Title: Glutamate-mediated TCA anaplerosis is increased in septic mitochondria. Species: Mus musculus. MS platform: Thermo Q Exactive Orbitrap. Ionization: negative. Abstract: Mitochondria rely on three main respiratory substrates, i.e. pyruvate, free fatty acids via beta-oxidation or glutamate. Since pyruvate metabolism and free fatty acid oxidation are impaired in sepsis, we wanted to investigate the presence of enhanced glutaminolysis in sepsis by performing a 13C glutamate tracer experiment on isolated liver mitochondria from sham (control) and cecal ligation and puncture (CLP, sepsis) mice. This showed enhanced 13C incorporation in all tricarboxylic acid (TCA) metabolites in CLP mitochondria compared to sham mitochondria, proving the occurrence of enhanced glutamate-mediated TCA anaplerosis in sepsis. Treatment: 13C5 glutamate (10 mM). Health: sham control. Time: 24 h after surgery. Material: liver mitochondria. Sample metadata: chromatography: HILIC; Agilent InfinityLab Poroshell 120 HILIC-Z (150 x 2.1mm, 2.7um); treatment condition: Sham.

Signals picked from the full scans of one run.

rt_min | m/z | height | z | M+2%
26.93 | 345.277 | 3.0e5 | - | -
26.93 | 200.166 | 2.2e5 | - | -
26.93 | 167.108 | 2.1e5 | - | -
26.94 | 353.282 | 2.8e5 | 1 | -
26.94 | 303.006 | 2.5e5 | - | -
26.95 | 310.203 | 2.5e5 | - | -
26.96 | 498.291 | 6.8e5 | 1 | -
26.96 | 155.108 | 3.0e5 | - | -
26.98 | 395.329 | 2.6e5 | - | -
26.98 | 299.187 | 2.4e5 | - | -
26.98 | 251.052 | 1.9e5 | - | -
26.99 | 374.246 | 6.8e5 | 1 | -
26.99 | 181.010 | 3.9e5 | - | -
26.99 | 434.268 | 2.1e5 | 1 | -
27.00 | 309.172 | 4.6e5 | 1 | -
27.00 | 227.130 | 3.1e5 | - | -
27.00 | 264.198 | 2.6e5 | - | -
27.00 | 155.072 | 2.2e5 | - | -
27.04 | 342.229 | 3.0e6 | 1 | -
27.04 | 266.177 | 9.8e5 | 1 | -
27.04 | 367.298 | 2.1e5 | 1 | -
27.05 | 283.240 | 1.1e6 | 1 | -
27.05 | 318.185 | 4.6e5 | 1 | -
27.05 | 319.217 | 4.1e5 | - | -
27.07 | 343.261 | 2.3e6 | 1 | -
27.09 | 239.130 | 2.2e6 | 1 | -
27.09 | 195.140 | 2.0e6 | 1 | -
27.10 | 110.976 | 4.1e6 | - | -
27.10 | 328.214 | 2.6e5 | - | -
27.12 | 199.146 | 2.7e6 | - | -
27.12 | 411.288 | 2.1e5 | - | -
27.14 | 241.145 | 3.3e5 | - | -
27.15 | 320.201 | 1.8e6 | 1 | 33
27.15 | 183.140 | 7.0e5 | 1 | -
27.15 | 330.230 | 3.9e5 | 1 | -
27.15 | 444.335 | 2.9e5 | 1 | -
27.15 | 568.497 | 2.3e5 | 1 | -
27.15 | 305.165 | 2.2e5 | - | -
27.15 | 278.177 | 2.2e5 | - | -
27.15 | 294.172 | 2.1e5 | - | -
27.15 | 241.193 | 1.9e5 | - | -
27.16 | 199.146 | 3.4e6 | 1 | -
27.16 | 269.188 | 1.2e6 | 1 | -
27.16 | 284.224 | 7.6e5 | 1 | -
27.16 | 512.409 | 3.0e5 | 1 | -
27.16 | 171.151 | 1.9e5 | - | -
27.17 | 183.187 | 1.0e6 | 1 | -
27.17 | 227.177 | 9.1e5 | 1 | -
27.17 | 309.180 | 8.8e5 | 1 | -
27.17 | 181.172 | 3.1e5 | - | -
27.17 | 391.184 | 2.4e5 | - | -
27.18 | 697.539 | 2.2e5 | 1 | -
27.19 | 100.077 | 4.8e5 | - | -
27.20 | 339.303 | 3.0e6 | 1 | 2
27.20 | 375.280 | 3.2e5 | 1 | 37
27.20 | 384.244 | 2.2e5 | - | -
27.20 | 508.377 | 1.9e5 | 1 | -
27.21 | 399.324 | 2.0e6 | 1 | -
27.21 | 428.315 | 2.1e5 | - | -
27.22 | 298.164 | 6.6e5 | 1 | -
27.22 | 216.161 | 5.5e5 | 1 | -
27.22 | 380.168 | 2.3e5 | - | -
27.22 | 498.291 | 7.4e5 | 1 | -
27.23 | 299.235 | 1.4e6 | 1 | -
27.24 | 353.245 | 2.1e6 | 1 | -
27.24 | 280.193 | 1.8e6 | 1 | -
27.24 | 208.135 | 4.0e5 | - | -
27.26 | 237.150 | 1.6e6 | 1 | -
27.26 | 401.340 | 1.4e6 | 1 | -
27.26 | 276.161 | 1.2e6 | 1 | -
27.26 | 348.219 | 2.1e5 | - | -
27.28 | 377.295 | 2.3e5 | - | -
27.30 | 194.156 | 1.0e6 | 1 | -
27.30 | 367.261 | 3.7e5 | 1 | -
27.31 | 140.108 | 2.3e6 | 1 | -
27.31 | 266.213 | 2.0e6 | 1 | -
27.31 | 326.235 | 1.9e6 | 1 | -
27.31 | 309.172 | 5.1e5 | 1 | -
27.31 | 302.190 | 3.1e5 | 1 | 35
27.31 | 280.120 | 1.9e5 | - | -
27.33 | 87.045 | 4.7e6 | - | -
27.34 | 227.166 | 2.4e6 | 1 | -
27.34 | 157.124 | 2.2e6 | 1 | -
27.34 | 212.166 | 6.0e5 | - | -
27.34 | 239.127 | 3.3e5 | - | -
27.34 | 200.166 | 2.1e5 | - | -
27.37 | 281.224 | 1.4e6 | 1 | -
27.37 | 341.246 | 6.4e5 | 1 | -
27.37 | 306.208 | 3.6e5 | 1 | -
27.40 | 256.193 | 1.8e6 | 1 | -
27.42 | 110.976 | 3.7e6 | - | -
27.42 | 396.277 | 2.2e5 | 1 | -
27.43 | 265.229 | 4.2e6 | 1 | -
27.43 | 312.292 | 5.3e5 | 1 | -
27.44 | 297.219 | 2.0e5 | - | -
27.46 | 407.282 | 6.8e5 | - | -
27.46 | 467.303 | 4.0e5 | - | -
27.46 | 213.150 | 4.0e5 | - | -
27.48 | 362.246 | 5.6e5 | 1 | -
27.48 | 270.208 | 3.3e5 | - | -
27.49 | 295.240 | 1.2e6 | 1 | -
27.49 | 419.293 | 3.1e5 | 1 | -
27.51 | 229.182 | 2.0e5 | - | -
27.53 | 290.198 | 4.3e5 | 1 | -
27.55 | 257.177 | 6.3e5 | 1 | -
27.55 | 309.219 | 1.9e5 | - | -
27.56 | 275.187 | 3.2e6 | 1 | -
27.56 | 300.219 | 3.6e5 | 1 | -
27.56 | 265.182 | 2.3e5 | - | -
27.57 | 125.097 | 1.8e6 | - | -
27.59 | 243.161 | 1.2e6 | 1 | -
27.59 | 205.124 | 5.3e5 | 1 | -
27.59 | 499.308 | 2.4e5 | - | -
27.60 | 142.124 | 5.8e5 | 1 | -
27.61 | 321.256 | 2.8e5 | 1 | -
27.63 | 467.303 | 3.4e6 | 1 | 5
27.63 | 268.193 | 1.1e6 | 1 | -
27.63 | 395.329 | 7.3e5 | 1 | -
27.63 | 489.285 | 5.6e5 | 1 | -
27.63 | 201.150 | 4.1e5 | - | -
27.63 | 350.196 | 2.1e5 | - | -
27.64 | 249.150 | 6.4e5 | 1 | -
27.64 | 128.108 | 4.3e5 | - | -
27.65 | 279.209 | 2.3e5 | - | -
27.66 | 449.265 | 4.0e6 | 1 | 3
27.66 | 531.268 | 7.8e5 | 1 | -
27.66 | 757.509 | 4.2e5 | 1 | -
27.66 | 245.188 | 3.8e5 | 1 | -
27.66 | 699.535 | 2.2e5 | 1 | -
27.66 | 471.247 | 2.2e5 | - | -
27.66 | 735.527 | 8.8e5 | 1 | 11
27.66 | 297.219 | 4.0e5 | 1 | -
27.66 | 368.259 | 3.8e5 | - | -
27.66 | 430.257 | 2.4e5 | - | -
27.67 | 219.124 | 4.1e5 | 1 | -
27.67 | 263.214 | 2.4e5 | - | -
27.68 | 242.141 | 4.4e5 | - | -
27.68 | 143.072 | 2.9e5 | - | -
27.68 | 312.219 | 2.3e5 | - | -
27.69 | 295.204 | 6.2e5 | 1 | -
27.70 | 239.127 | 1.8e6 | 1 | -
27.70 | 263.166 | 5.5e5 | 1 | -
27.70 | 321.130 | 5.3e5 | 1 | -
27.72 | 169.087 | 1.2e6 | 1 | -
27.73 | 282.208 | 3.9e6 | 1 | 1
27.73 | 381.193 | 2.7e6 | 1 | -
27.73 | 547.329 | 6.0e5 | 1 | -
27.75 | 408.311 | 1.1e6 | 1 | -
27.75 | 490.314 | 2.7e5 | - | -
27.75 | 311.170 | 2.3e5 | - | -
27.76 | 321.172 | 6.1e5 | 1 | -
27.77 | 197.098 | 5.4e5 | 1 | -
27.77 | 349.250 | 2.0e5 | - | -
27.78 | 278.177 | 9.0e5 | 1 | -
27.79 | 514.286 | 2.5e6 | 1 | 5
27.79 | 222.151 | 1.9e5 | - | -
27.80 | 299.235 | 1.5e6 | 1 | -
27.80 | 169.049 | 7.9e5 | - | -
27.80 | 194.083 | 4.0e5 | - | -
27.80 | 241.182 | 3.6e5 | 1 | -
27.81 | 300.219 | 4.2e5 | - | -
27.81 | 360.240 | 2.6e5 | - | -
27.81 | 359.235 | 2.1e5 | - | -
27.83 | 447.136 | 1.6e6 | 1 | -
27.84 | 169.124 | 2.1e5 | - | -
27.85 | 239.060 | 2.0e5 | - | -
27.89 | 235.135 | 1.8e6 | 1 | -
27.89 | 324.292 | 2.6e5 | 1 | -
27.90 | 227.214 | 4.4e5 | - | -
27.90 | 263.166 | 2.3e5 | - | -
27.91 | 473.329 | 2.4e5 | 1 | -
27.92 | 270.208 | 3.6e5 | 1 | -
27.93 | 329.245 | 3.7e5 | - | -
27.94 | 343.213 | 2.3e5 | - | -
27.95 | 211.135 | 4.3e5 | - | -
27.98 | 419.293 | 4.6e5 | 1 | -
27.98 | 366.272 | 3.2e5 | - | -
28.00 | 284.224 | 2.9e5 | - | -
28.01 | 344.245 | 1.7e6 | 1 | -
28.01 | 342.229 | 3.8e5 | 1 | -
28.01 | 320.201 | 2.4e5 | - | -
28.03 | 317.245 | 6.2e5 | 1 | -
28.03 | 257.224 | 4.8e5 | 1 | -
28.03 | 494.398 | 2.2e5 | - | -
28.04 | 467.351 | 5.6e5 | 1 | -
28.04 | 226.182 | 2.7e5 | - | -
28.04 | 283.111 | 2.4e5 | - | -
28.06 | 210.151 | 4.5e6 | - | -
28.06 | 298.203 | 1.1e6 | 1 | -
28.06 | 515.408 | 4.7e5 | 1 | -
28.07 | 126.129 | 1.4e6 | 1 | -
28.07 | 461.361 | 5.8e5 | 1 | -
28.07 | 298.164 | 4.5e5 | - | -
28.07 | 562.453 | 3.5e5 | 1 | -
28.07 | 531.403 | 3.3e5 | 1 | -
28.07 | 536.431 | 3.0e5 | 1 | -
28.07 | 514.449 | 3.0e5 | 1 | -
28.07 | 284.185 | 2.6e5 | - | -
28.07 | 315.155 | 2.5e5 | - | -
28.07 | 356.206 | 2.4e5 | - | -
28.07 | 488.408 | 2.1e5 | 1 | -
28.08 | 394.184 | 2.8e6 | 1 | -
28.08 | 483.343 | 1.6e6 | 1 | 4
28.08 | 412.269 | 4.0e5 | 1 | -
28.08 | 352.172 | 2.6e5 | - | -
28.08 | 476.187 | 2.5e5 | - | -
28.08 | 380.168 | 2.0e5 | - | -
28.09 | 565.346 | 6.1e5 | 1 | -
28.09 | 434.176 | 2.4e5 | - | -
28.10 | 325.149 | 3.2e5 | - | -
28.10 | 383.256 | 1.9e5 | - | -
28.10 | 626.428 | 5.7e5 | 1 | -
28.12 | 431.222 | 1.5e6 | 1 | 32
28.12 | 280.193 | 8.5e5 | 1 | -
28.12 | 477.249 | 8.2e5 | 1 | -
28.12 | 531.334 | 6.5e5 | 1 | -
28.12 | 356.245 | 2.4e5 | - | -
28.12 | 316.269 | 2.4e5 | - | -
28.12 | 622.397 | 2.2e5 | 1 | -
28.12 | 250.182 | 2.0e5 | - | -
28.12 | 458.241 | 2.0e5 | - | -
28.14 | 499.293 | 2.6e5 | 1 | -
28.15 | 337.287 | 2.3e6 | 1 | -
28.15 | 277.145 | 8.8e5 | 1 | -
28.15 | 290.177 | 4.7e5 | 1 | -
28.15 | 285.117 | 3.9e5 | - | -
28.16 | 315.266 | 1.2e6 | - | -
28.16 | 206.156 | 1.0e6 | 1 | -
28.16 | 395.365 | 1.9e5 | - | -
28.17 | 447.272 | 3.5e5 | 1 | -
28.17 | 233.155 | 2.3e5 | - | -
28.18 | 393.229 | 3.8e6 | 1 | -
28.18 | 365.268 | 1.5e6 | - | -
28.18 | 193.124 | 5.8e5 | 1 | -
28.18 | 365.246 | 4.3e5 | 1 | -
28.19 | 439.308 | 2.1e5 | - | -
28.22 | 242.141 | 3.5e5 | 1 | -
28.22 | 143.072 | 2.6e5 | - | -
28.22 | 300.219 | 1.9e5 | - | -
28.23 | 87.045 | 4.5e6 | - | -
28.23 | 293.188 | 1.9e5 | - | -
28.24 | 281.224 | 3.2e5 | 1 | -
28.25 | 357.313 | 3.6e5 | 1 | -
28.26 | 297.219 | 7.1e5 | 1 | -
28.27 | 501.324 | 4.7e5 | - | -
28.29 | 381.277 | 1.3e6 | 1 | -
28.29 | 171.139 | 9.7e5 | 1 | -
28.29 | 215.166 | 8.8e5 | 1 | -
28.29 | 359.185 | 8.2e5 | 1 | -
28.29 | 299.164 | 2.3e5 | - | -
28.29 | 275.166 | 2.3e5 | 1 | -
28.29 | 381.167 | 2.2e5 | - | -
28.29 | 499.308 | 1.9e5 | 1 | -
28.30 | 87.045 | 4.5e6 | - | -
28.30 | 241.182 | 4.6e5 | 1 | -
28.30 | 312.266 | 2.1e5 | - | -
28.32 | 408.311 | 3.2e5 | 1 | -
28.33 | 326.307 | 4.6e6 | 1 | 2
28.33 | 271.192 | 7.4e5 | 1 | -
28.33 | 283.257 | 2.0e5 | - | -
28.34 | 413.271 | 2.2e5 | - | -
28.35 | 87.045 | 4.6e6 | - | -
28.35 | 351.266 | 5.3e5 | 1 | -
28.36 | 269.132 | 3.9e5 | 1 | -
28.37 | 279.245 | 5.6e5 | - | -
28.37 | 353.180 | 2.1e5 | - | -
28.38 | 329.249 | 8.0e5 | - | -
28.39 | 401.340 | 3.6e5 | 1 | -
28.40 | 256.229 | 4.4e6 | 1 | -
28.40 | 491.348 | 1.2e6 | 1 | -
28.40 | 192.140 | 8.8e5 | 1 | -
28.40 | 279.209 | 2.4e5 | - | -
28.41 | 87.045 | 4.6e6 | - | -
28.41 | 243.197 | 2.6e5 | - | -
28.42 | 172.135 | 1.0e6 | 1 | -
28.42 | 364.211 | 6.8e5 | 1 | -
28.42 | 170.119 | 4.1e5 | - | -
28.42 | 358.261 | 4.1e5 | 1 | -
28.42 | 337.250 | 2.7e5 | 1 | -
28.42 | 463.319 | 2.6e5 | - | -
28.42 | 254.214 | 2.4e5 | - | -
28.42 | 338.235 | 2.0e5 | - | -
28.43 | 272.224 | 3.8e6 | - | -
28.43 | 285.127 | 2.0e6 | 1 | -
28.43 | 255.226 | 5.7e5 | - | -
28.43 | 226.182 | 3.6e5 | - | -
28.43 | 741.617 | 2.6e5 | 1 | -
28.43 | 182.155 | 2.0e5 | - | -
28.43 | 441.335 | 2.8e5 | 1 | -
28.44 | 315.138 | 1.9e5 | - | -
28.45 | 277.145 | 1.1e6 | 1 | -
28.45 | 273.227 | 6.2e5 | - | -
28.45 | 308.201 | 2.4e5 | - | -
28.45 | 366.197 | 2.1e5 | - | -
28.46 | 239.166 | 5.5e5 | 1 | -
28.46 | 458.406 | 2.0e5 | - | -
28.47 | 249.154 | 5.1e5 | - | -
28.47 | 341.318 | 2.0e5 | - | -
28.48 | 497.169 | 1.2e6 | 1 | 9
28.49 | 208.098 | 4.3e5 | - | -
28.49 | 285.272 | 4.0e5 | - | -
28.49 | 220.084 | 3.5e5 | - | -
28.50 | 330.253 | 2.1e5 | - | -
28.51 | 534.283 | 2.0e5 | - | -
28.53 | 419.240 | 1.3e6 | 1 | -
28.53 | 641.419 | 2.4e5 | 1 | -
28.54 | 445.201 | 1.0e6 | 1 | -
28.54 | 457.402 | 7.0e5 | - | -
28.54 | 288.219 | 4.1e5 | - | -
28.54 | 421.156 | 2.6e5 | - | -
28.55 | 267.114 | 2.9e5 | - | -
28.57 | 441.335 | 3.7e5 | 1 | -
28.57 | 604.363 | 3.3e5 | - | -
28.60 | 687.566 | 1.9e5 | 1 | -
28.61 | 255.241 | 1.2e6 | 1 | -
28.61 | 299.271 | 3.7e5 | 1 | -
28.61 | 741.617 | 2.4e5 | 1 | -
28.61 | 327.219 | 2.3e5 | - | -
28.62 | 248.081 | 9.2e5 | 2 | -
28.62 | 308.224 | 5.5e5 | 1 | -
28.62 | 309.242 | 4.3e5 | - | -
28.62 | 311.308 | 4.2e5 | 1 | -
28.62 | 491.348 | 3.9e5 | 1 | -
28.62 | 315.138 | 2.3e5 | - | -
28.63 | 395.209 | 3.7e5 | 1 | -
28.63 | 195.139 | 1.9e5 | - | -
28.64 | 285.208 | 3.0e5 | - | -
28.64 | 257.177 | 2.5e5 | - | -
28.65 | 381.263 | 1.9e5 | - | -
28.66 | 498.291 | 1.1e6 | 1 | -
28.66 | 553.460 | 2.8e5 | 1 | -
28.66 | 351.222 | 2.5e5 | - | -
28.66 | 399.267 | 1.9e5 | - | -
28.67 | 367.261 | 3.1e6 | 1 | -
28.67 | 279.208 | 8.5e5 | 1 | -
28.67 | 223.182 | 2.8e5 | - | -
28.67 | 385.224 | 2.7e5 | - | -
28.67 | 214.145 | 2.4e5 | - | -
28.67 | 357.240 | 2.3e5 | - | -
28.67 | 168.103 | 2.0e5 | - | -
28.68 | 309.154 | 1.6e6 | 1 | -
28.68 | 309.208 | 4.0e5 | 1 | -
28.68 | 359.292 | 2.3e5 | - | -
28.68 | 653.621 | 2.2e5 | - | -
28.68 | 313.192 | 2.1e5 | - | -
28.69 | 256.230 | 4.2e5 | - | -
28.69 | 148.053 | 2.6e5 | - | -
28.69 | 413.303 | 2.0e5 | - | -
28.69 | 556.460 | 2.0e5 | 1 | -
28.69 | 311.224 | 5.2e5 | 1 | -
28.69 | 353.282 | 4.1e5 | - | -
28.69 | 320.224 | 3.4e5 | - | -
28.69 | 112.972 | 2.9e5 | - | -
28.70 | 276.161 | 6.3e5 | 1 | -
28.70 | 183.139 | 2.5e5 | - | -
28.71 | 302.234 | 1.6e6 | 1 | -
28.71 | 204.176 | 5.7e5 | 1 | -
28.73 | 323.221 | 3.2e5 | - | -
28.74 | 533.457 | 2.1e6 | - | -
28.74 | 298.203 | 5.5e5 | 1 | -
28.74 | 615.459 | 3.3e5 | 1 | -
28.74 | 256.425 | 2.0e5 | - | -
28.75 | 257.240 | 3.5e6 | - | -
28.75 | 256.244 | 3.0e5 | - | -
28.75 | 287.224 | 2.0e5 | - | -
28.75 | 254.050 | 2.0e5 | - | -
28.77 | 313.239 | 9.9e5 | 1 | -
28.77 | 140.108 | 4.2e5 | - | -
28.77 | 266.214 | 2.7e5 | - | -
28.78 | 539.506 | 6.7e5 | 1 | -
28.78 | 253.143 | 5.7e5 | - | -
28.78 | 561.488 | 4.0e5 | - | -
28.78 | 265.130 | 3.2e5 | - | -
28.78 | 281.224 | 2.6e5 | - | -
28.79 | 511.475 | 4.7e6 | 1 | -
28.79 | 344.245 | 4.4e5 | 1 | -
28.79 | 776.580 | 3.9e5 | - | -
28.79 | 601.524 | 3.3e5 | - | -
28.79 | 437.326 | 2.6e5 | - | -
28.80 | 587.509 | 1.2e6 | - | -
28.80 | 750.564 | 2.5e5 | - | -
28.81 | 252.198 | 3.5e5 | - | -
28.81 | 414.360 | 2.7e5 | - | -
28.82 | 249.150 | 2.9e6 | 1 | -
28.82 | 248.166 | 1.2e6 | 1 | -
28.82 | 513.481 | 3.3e5 | - | -
28.82 | 284.224 | 2.9e5 | - | -
28.83 | 291.161 | 1.9e6 | 1 | -
28.83 | 255.241 | 1.6e6 | 1 | -
28.83 | 588.512 | 4.7e5 | - | -
28.83 | 192.140 | 2.2e5 | - | -
28.83 | 487.344 | 2.1e5 | - | -
28.83 | 582.369 | 2.0e5 | - | -
28.84 | 534.460 | 7.4e5 | - | -
28.84 | 256.192 | 3.8e5 | - | -
28.85 | 255.227 | 1.6e6 | - | -
28.85 | 384.240 | 4.4e5 | 1 | -
28.86 | 255.227 | 1.9e6 | - | -
28.86 | 156.013 | 9.4e5 | - | -
28.86 | 295.138 | 6.3e5 | - | -
